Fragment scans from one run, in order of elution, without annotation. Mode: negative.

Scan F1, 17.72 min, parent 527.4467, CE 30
mz,intensity
59.014,64
61.946,55
110.859,58
139.107,58
192.085,68
305.265,54
378.946,83
527.449,999

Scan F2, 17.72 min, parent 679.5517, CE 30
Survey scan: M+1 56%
mz,intensity
72.238,791
73.765,832
82.807,887
105.575,923
349.227,999
406.723,930

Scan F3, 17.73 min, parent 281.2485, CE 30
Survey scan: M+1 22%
mz,intensity
281.141,8
281.183,10
281.249,999
281.312,6
281.330,6

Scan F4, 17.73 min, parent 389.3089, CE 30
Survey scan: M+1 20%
mz,intensity
53.350,25
59.014,999
81.480,29
143.656,34
223.007,29
369.287,37

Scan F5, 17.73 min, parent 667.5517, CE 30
mz,intensity
223.207,77
224.210,39
249.222,60
250.226,38
321.316,41
322.320,39
338.343,53
339.345,52
340.330,32
364.358,179
365.362,214
381.357,35
559.565,41
575.560,59
577.576,108
606.584,105
607.587,999
608.590,59

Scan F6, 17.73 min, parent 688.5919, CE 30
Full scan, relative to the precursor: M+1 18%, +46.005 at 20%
mz,intensity
80.916,999
199.828,529
201.175,463
518.435,566

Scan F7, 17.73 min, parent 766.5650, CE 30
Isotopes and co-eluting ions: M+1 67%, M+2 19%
mz,intensity
97.066,51
100.933,999
101.024,30
101.934,42
141.017,31
158.975,760
159.066,64
159.977,20

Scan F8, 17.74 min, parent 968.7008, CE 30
mz,intensity
141.017,999
205.054,123
254.223,116
646.624,186
826.685,561
827.690,122
848.669,216

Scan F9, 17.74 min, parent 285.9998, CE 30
mz,intensity
59.014,999
62.937,269
171.165,275

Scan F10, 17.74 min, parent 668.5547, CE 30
mz,intensity
223.207,56
224.210,55
249.222,45
250.226,46
322.321,39
338.343,35
339.348,49
340.334,36
364.358,94
365.362,200
366.365,125
560.569,35
576.565,64
578.580,94
606.586,45
607.587,189
608.590,999
609.593,41

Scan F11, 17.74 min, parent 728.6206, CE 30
mz,intensity
121.029,999
122.033,31
281.249,41
668.620,83

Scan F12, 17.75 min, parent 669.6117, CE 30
mz,intensity
224.211,57
250.226,39
251.229,46
322.321,36
323.324,44
340.347,46
364.355,62
365.362,182
366.365,144
367.368,90
382.361,34
561.575,40
577.564,75
579.581,85
607.586,105
608.589,167
609.593,999
609.720,31

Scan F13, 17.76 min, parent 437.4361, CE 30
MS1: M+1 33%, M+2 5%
mz,intensity
119.959,6
437.436,999

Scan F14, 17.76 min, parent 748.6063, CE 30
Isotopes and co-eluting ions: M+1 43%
mz,intensity
97.066,34
139.007,35
141.017,999
276.226,35
308.850,36
345.200,32
415.955,34
496.825,31
615.279,30

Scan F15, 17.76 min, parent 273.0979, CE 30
mz,intensity
59.014,999
76.090,622
87.009,720
104.959,613
213.077,999
273.099,986

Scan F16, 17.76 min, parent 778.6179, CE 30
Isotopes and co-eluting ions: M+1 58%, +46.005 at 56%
mz,intensity
127.077,47
141.017,999
171.103,74

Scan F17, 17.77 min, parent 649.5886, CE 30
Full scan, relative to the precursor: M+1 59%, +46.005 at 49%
mz,intensity
291.299,279
606.583,999

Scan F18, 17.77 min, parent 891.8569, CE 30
mz,intensity
168.043,104
170.130,46
257.951,41
283.264,999
284.267,453
606.580,70
607.582,101
636.594,215
729.619,45
817.683,149
818.679,81

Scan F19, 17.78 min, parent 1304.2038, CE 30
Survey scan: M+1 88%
mz,intensity
254.249,29
369.342,24
394.372,36
588.577,35
606.583,52
636.594,999
637.597,125

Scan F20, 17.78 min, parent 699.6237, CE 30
mz,intensity
253.216,48
254.221,23
353.345,34
354.344,38
395.371,31
396.383,80
397.387,81
408.386,40
409.389,68
591.581,24
603.590,29
607.581,22
621.596,31
637.596,70
638.603,143
639.607,999
640.612,44

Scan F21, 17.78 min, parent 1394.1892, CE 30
mz,intensity
281.249,999
282.253,87
295.263,319
309.280,470
370.714,70
492.355,81
756.590,512
757.591,92
786.587,130

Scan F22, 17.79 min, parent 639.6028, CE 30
mz,intensity
71.068,43
253.218,46
254.221,32
255.253,36
324.336,41
325.341,30
353.345,38
354.346,40
395.374,60
396.384,102
397.387,112
408.386,37
409.391,58
591.583,57
603.588,37
607.579,40
621.599,65
639.605,999

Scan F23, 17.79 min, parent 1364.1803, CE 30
mz,intensity
184.223,363
281.248,999
309.281,552
756.593,548
976.502,326
1181.855,357

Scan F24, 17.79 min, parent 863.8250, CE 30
mz,intensity
129.913,78
168.043,178
255.233,568
256.237,268
607.580,99
788.669,124
789.677,999
790.669,127

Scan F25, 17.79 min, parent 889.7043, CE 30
mz,intensity
122.986,142
151.106,150
168.044,490
209.157,236
263.033,129
281.249,277
283.264,723
346.048,127
696.595,149
815.658,999
829.683,187

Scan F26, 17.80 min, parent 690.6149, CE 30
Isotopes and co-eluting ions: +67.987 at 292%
mz,intensity
83.025,999
118.632,119
124.910,117
132.423,111
150.530,117
318.327,112

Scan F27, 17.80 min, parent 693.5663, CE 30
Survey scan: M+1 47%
mz,intensity
87.009,999
166.921,688
304.013,750
609.381,631

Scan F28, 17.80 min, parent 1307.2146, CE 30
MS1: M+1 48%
mz,intensity
246.012,400
372.218,450
637.603,999
638.603,818
639.609,534
669.621,783
671.268,391

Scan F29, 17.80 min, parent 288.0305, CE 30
mz,intensity
59.014,999
185.964,41
203.973,120
227.973,142
228.980,22

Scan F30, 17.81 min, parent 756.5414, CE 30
mz,intensity
117.056,22
119.035,84
121.030,49
140.012,24
148.952,203
281.249,999
282.251,42
295.264,269
295.301,25
296.266,24
309.280,588
309.324,37
446.305,33
464.315,45
474.337,50
478.332,38
492.345,89

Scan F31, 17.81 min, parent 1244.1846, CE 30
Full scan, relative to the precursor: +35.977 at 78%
mz,intensity
480.298,276
552.077,283
636.597,993
637.598,999
1022.816,299

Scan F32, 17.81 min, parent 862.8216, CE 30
mz,intensity
141.017,35
168.043,208
255.199,63
255.233,410
255.265,31
364.360,29
384.392,21
606.587,62
787.668,86
788.673,999
789.685,116

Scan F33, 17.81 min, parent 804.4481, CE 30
mz,intensity
92.526,792
123.046,751
276.440,772
346.754,999
510.767,826

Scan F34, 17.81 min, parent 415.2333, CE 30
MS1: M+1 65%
mz,intensity
51.073,209
59.014,999
229.834,213
415.235,270

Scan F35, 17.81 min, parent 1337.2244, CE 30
mz,intensity
226.992,253
427.514,310
637.602,999
638.603,733
639.605,325
1068.613,284

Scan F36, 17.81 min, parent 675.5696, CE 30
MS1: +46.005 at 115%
mz,intensity
158.975,467
448.084,482
637.597,999
639.402,492

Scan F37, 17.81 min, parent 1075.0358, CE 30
mz,intensity
200.801,111
437.437,235
544.479,154
636.595,819
637.601,999
819.994,133

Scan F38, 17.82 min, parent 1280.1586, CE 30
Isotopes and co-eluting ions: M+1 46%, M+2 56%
mz,intensity
150.176,807
639.810,817
866.591,999
1259.023,918

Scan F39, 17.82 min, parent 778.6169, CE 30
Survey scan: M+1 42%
mz,intensity
141.017,999
142.021,102
143.035,371
143.071,117
173.045,820
498.080,95

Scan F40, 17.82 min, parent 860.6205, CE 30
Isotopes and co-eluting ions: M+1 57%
mz,intensity
141.017,456
168.044,193
209.153,68
295.266,61
467.435,53
495.806,67
718.603,63
786.661,89
787.667,999
804.372,62

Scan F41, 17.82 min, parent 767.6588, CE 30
mz,intensity
97.066,47
100.934,999
101.934,213
113.039,27
129.020,43
129.056,72
131.035,48
158.975,566
159.066,49
159.976,183
231.111,26
361.806,27
637.601,38

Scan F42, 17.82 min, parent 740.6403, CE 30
mz,intensity
103.004,180
103.040,999
152.995,190
199.007,150

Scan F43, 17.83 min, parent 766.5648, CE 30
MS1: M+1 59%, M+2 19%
mz,intensity
96.961,23
97.066,42
100.934,999
101.025,27
101.934,37
129.019,46
129.056,74
158.976,721
159.067,67
159.976,27

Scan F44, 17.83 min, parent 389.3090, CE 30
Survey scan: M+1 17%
mz,intensity
59.014,999
99.045,32
130.084,24
253.936,29

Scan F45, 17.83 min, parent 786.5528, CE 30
mz,intensity
117.020,25
140.012,51
148.952,234
196.039,38
253.218,38
267.233,112
281.249,365
282.252,20
295.264,999
296.269,54
311.295,335
325.311,118
339.329,38
508.341,36

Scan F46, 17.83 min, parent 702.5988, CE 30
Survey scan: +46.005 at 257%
mz,intensity
108.419,999
128.589,991
193.159,935

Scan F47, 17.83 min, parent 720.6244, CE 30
mz,intensity
83.025,508
87.077,52
112.986,999
185.024,64
281.249,129

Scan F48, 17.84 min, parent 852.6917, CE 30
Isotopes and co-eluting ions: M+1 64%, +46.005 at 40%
mz,intensity
215.093,999
221.219,167
269.198,168
413.047,205
614.431,194

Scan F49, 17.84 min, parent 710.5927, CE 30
mz,intensity
77.402,500
103.040,999
110.654,505
118.782,511
212.571,622
218.576,553
386.401,478
489.619,474
650.603,866

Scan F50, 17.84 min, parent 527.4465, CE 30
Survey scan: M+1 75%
mz,intensity
72.344,62
75.366,60
106.786,62
119.602,66
159.383,70
341.812,67
402.321,65
527.446,999

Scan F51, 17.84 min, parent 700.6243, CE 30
mz,intensity
94.011,231
148.953,193
409.389,275
638.591,305
640.616,999
641.592,287

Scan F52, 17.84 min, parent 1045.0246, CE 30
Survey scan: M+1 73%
mz,intensity
118.837,861
244.103,793
437.439,999
517.161,832
527.040,747

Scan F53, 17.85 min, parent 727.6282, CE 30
mz,intensity
253.218,27
337.348,32
382.369,32
383.353,154
426.395,94
438.395,80
668.620,999

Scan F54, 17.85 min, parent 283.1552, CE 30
mz,intensity
201.025,746
283.157,999

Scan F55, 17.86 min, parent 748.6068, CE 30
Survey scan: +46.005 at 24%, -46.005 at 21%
mz,intensity
78.919,999
141.017,776
144.837,397
338.882,421

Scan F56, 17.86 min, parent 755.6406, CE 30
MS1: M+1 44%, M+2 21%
mz,intensity
87.009,999
117.055,232
121.029,917
136.836,177
281.249,900
295.266,518
309.281,642
543.299,200

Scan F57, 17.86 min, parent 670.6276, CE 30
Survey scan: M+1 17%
mz,intensity
241.218,25
242.220,25
253.217,24
254.221,25
337.348,26
338.352,46
339.353,31
383.356,68
384.357,130
385.360,104
426.394,36
427.399,92
428.402,65
438.396,18
439.399,64
440.402,74
652.614,32
670.627,999

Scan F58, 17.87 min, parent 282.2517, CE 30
mz,intensity
58.263,62
85.597,68
95.408,63
127.769,63
132.792,64
144.099,65
282.252,999

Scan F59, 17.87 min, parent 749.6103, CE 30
mz,intensity
78.919,409
112.986,744
380.747,215
668.625,999

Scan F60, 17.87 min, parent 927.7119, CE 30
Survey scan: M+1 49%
mz,intensity
147.870,396
212.918,370
257.104,688
257.136,661
259.120,999
508.593,414
669.623,606
792.445,448

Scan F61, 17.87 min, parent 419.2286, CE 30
mz,intensity
59.014,999
73.029,384
97.066,479
113.061,407

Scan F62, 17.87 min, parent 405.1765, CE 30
mz,intensity
59.014,999
99.045,323
175.156,248
286.994,246

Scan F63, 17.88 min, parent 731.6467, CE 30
mz,intensity
241.219,25
281.249,62
282.253,47
283.265,39
382.369,25
384.362,61
385.362,66
386.361,44
427.399,40
428.404,44
429.406,32
439.396,38
440.402,39
669.626,103
670.628,224
671.630,999
672.632,46

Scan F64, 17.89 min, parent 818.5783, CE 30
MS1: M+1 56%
mz,intensity
148.952,999
278.332,24

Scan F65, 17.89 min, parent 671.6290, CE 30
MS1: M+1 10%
mz,intensity
242.222,24
253.219,21
254.222,35
338.354,41
339.355,25
383.365,37
384.357,82
385.361,92
386.362,43
427.400,33
428.402,70
429.405,48
439.400,21
440.403,64
441.405,29
571.197,22
653.614,34
671.629,999

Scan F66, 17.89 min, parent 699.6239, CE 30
mz,intensity
114.194,216
118.188,240
128.640,203
173.003,233
257.474,194
331.706,256
639.606,999

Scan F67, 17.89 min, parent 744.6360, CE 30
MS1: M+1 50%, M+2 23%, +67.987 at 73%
mz,intensity
81.914,77
100.062,79
128.887,72
151.982,70
281.250,334
295.264,523
303.236,104
426.394,74
668.620,999
669.626,239

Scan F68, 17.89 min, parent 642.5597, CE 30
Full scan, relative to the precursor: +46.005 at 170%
mz,intensity
78.643,890
85.105,917
143.253,893
233.430,820
319.504,999
609.838,836
642.552,930

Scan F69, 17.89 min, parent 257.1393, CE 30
mz,intensity
87.009,290
257.140,999

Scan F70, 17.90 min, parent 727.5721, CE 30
mz,intensity
253.217,28
337.348,30
382.369,29
383.353,134
426.395,91
438.396,70
668.620,999

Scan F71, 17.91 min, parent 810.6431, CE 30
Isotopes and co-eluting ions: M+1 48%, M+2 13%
mz,intensity
101.964,23
141.017,999
383.350,21
438.391,25
668.618,161
669.625,29

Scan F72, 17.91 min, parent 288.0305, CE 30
mz,intensity
59.014,999
185.963,47
203.973,100
227.974,154
228.980,34

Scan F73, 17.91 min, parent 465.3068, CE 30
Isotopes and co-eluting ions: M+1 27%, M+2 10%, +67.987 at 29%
mz,intensity
59.014,999
204.898,114
405.287,428

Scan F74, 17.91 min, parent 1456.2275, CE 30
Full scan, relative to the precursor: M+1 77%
mz,intensity
267.233,999
268.238,138
295.266,245
296.269,94
311.298,92
339.328,317
340.333,130
492.321,67
536.377,80
786.602,415
787.604,426
791.023,66

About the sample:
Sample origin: Caenorhabditis elegans
Mass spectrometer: Thermo Orbitrap ID-X Tribrid
Preparation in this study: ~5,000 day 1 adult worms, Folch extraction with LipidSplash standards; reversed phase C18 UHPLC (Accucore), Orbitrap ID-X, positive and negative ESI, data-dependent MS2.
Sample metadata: material: whole worms (day 1 adults); medium: NGM plates with OP50, 51 mM NaCl; time: day 1 adult; genotype: wild type; method: negative mode lipidomics, C18
Dataset: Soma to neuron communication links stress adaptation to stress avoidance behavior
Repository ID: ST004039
